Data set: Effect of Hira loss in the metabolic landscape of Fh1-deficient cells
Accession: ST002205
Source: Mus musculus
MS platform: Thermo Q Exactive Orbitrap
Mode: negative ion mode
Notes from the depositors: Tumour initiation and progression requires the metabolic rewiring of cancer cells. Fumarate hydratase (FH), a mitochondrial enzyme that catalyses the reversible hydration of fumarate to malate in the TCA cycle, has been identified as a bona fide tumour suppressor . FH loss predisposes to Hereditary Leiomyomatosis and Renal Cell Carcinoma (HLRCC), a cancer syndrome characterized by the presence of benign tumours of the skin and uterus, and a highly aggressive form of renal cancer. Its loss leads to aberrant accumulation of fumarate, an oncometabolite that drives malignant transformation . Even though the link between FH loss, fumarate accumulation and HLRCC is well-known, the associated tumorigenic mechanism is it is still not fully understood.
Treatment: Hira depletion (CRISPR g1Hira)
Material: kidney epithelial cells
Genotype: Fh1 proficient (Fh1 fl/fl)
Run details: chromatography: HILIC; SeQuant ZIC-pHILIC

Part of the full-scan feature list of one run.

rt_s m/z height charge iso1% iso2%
780 155.072 9.7e4 - - -
782 80.965 3.5e5 - - -
782 125.900 1.4e5 - - -
782 158.926 1.2e5 - - -
783 588.076 2.6e5 1 21 -
783 274.873 2.0e5 - - -
783 343.068 1.5e5 - - -
783 243.018 1.1e5 - - -
785 305.069 1.1e6 2 26 -
785 709.122 9.7e4 - - -
785 153.067 9.0e4 - - -
786 292.915 1.3e5 - - -
786 96.956 1.0e5 - - -
787 98.956 1.1e6 - - -
787 196.886 5.6e5 - - -
787 275.089 1.3e5 - - -
789 254.904 8.8e5 - - -
789 195.927 6.0e5 - - -
789 744.086 4.4e5 1 28 -
789 75.009 3.8e5 - - -
789 272.915 2.3e5 - - -
789 353.005 1.8e5 - - -
789 314.897 1.8e5 - - -
789 118.942 1.3e5 - - -
789 236.894 1.2e5 - - -
789 211.134 9.6e4 - - -
789 332.882 8.9e4 - - -
789 175.937 8.3e4 - - -
790 129.092 1.0e6 - - -
790 85.029 5.9e5 - - -
790 176.917 5.9e5 - - -
790 111.009 4.7e5 - - -
790 216.910 2.2e5 - - -
790 98.964 2.1e5 - - -
790 97.960 1.9e5 - - -
790 308.049 1.8e5 - - -
791 334.871 1.2e5 - - -
791 404.044 8.4e4 - - -
792 266.901 6.0e5 1 10 -
792 216.919 1.8e5 - - -
792 244.953 1.7e5 - - -
792 148.965 1.6e5 - - -
792 178.923 1.2e5 - - -
792 304.974 1.1e5 - - -
792 96.966 8.7e4 - - -
793 334.958 5.1e5 - - -
793 87.009 4.0e5 - - -
793 246.932 1.1e5 - - -
794 247.058 3.5e5 - - -
794 324.919 1.6e5 - - -
794 229.047 1.0e5 - - -
796 306.990 1.7e5 - - -
796 252.915 1.4e5 - - -
796 465.983 1.2e5 - - -
796 96.965 9.4e4 - - -
797 352.959 1.9e5 - - -
797 264.952 1.8e5 - - -
797 254.992 1.0e5 - - -
797 510.861 9.1e4 - - -
798 101.024 3.7e5 - - -
799 244.998 1.9e5 - - -
799 125.900 1.5e5 - - -
799 390.902 1.2e5 - - -
799 294.863 8.9e4 - - -
800 512.824 2.3e5 - - -
800 156.962 9.8e4 - - -
800 106.981 9.7e4 - - -
801 168.981 9.5e5 - - -
803 129.092 8.6e5 - - -
804 412.883 3.0e5 - - -
804 406.035 1.2e5 - - -
804 534.806 9.9e4 - - -
804 223.029 9.5e4 - - -
805 236.975 9.9e4 - - -
806 343.068 1.2e5 - - -
806 219.165 9.7e4 - - -
808 402.996 3.6e5 - - -
808 442.018 2.6e5 1 15 -
808 580.940 1.7e5 - - -
808 290.968 1.6e5 - - -
808 504.930 1.6e5 1 31 -
808 184.977 1.4e5 - - -
808 602.923 1.1e5 - - -
808 388.935 1.0e5 - - -
810 87.009 3.8e5 - - -
810 111.020 1.4e5 - - -
810 284.911 1.1e5 - - -
810 325.001 8.6e4 - - -
810 251.962 8.4e4 - - -
812 189.041 1.4e5 - - -
813 96.977 1.1e5 - - -
814 292.924 1.1e6 - - -
814 414.847 1.6e5 - - -
814 363.126 1.2e5 - - -
815 334.880 8.0e5 - - -
815 282.963 2.0e5 - - -
815 175.025 1.2e5 - - -
818 195.992 1.1e5 - - -
819 136.992 5.4e5 - - -
819 314.906 3.2e5 - - -
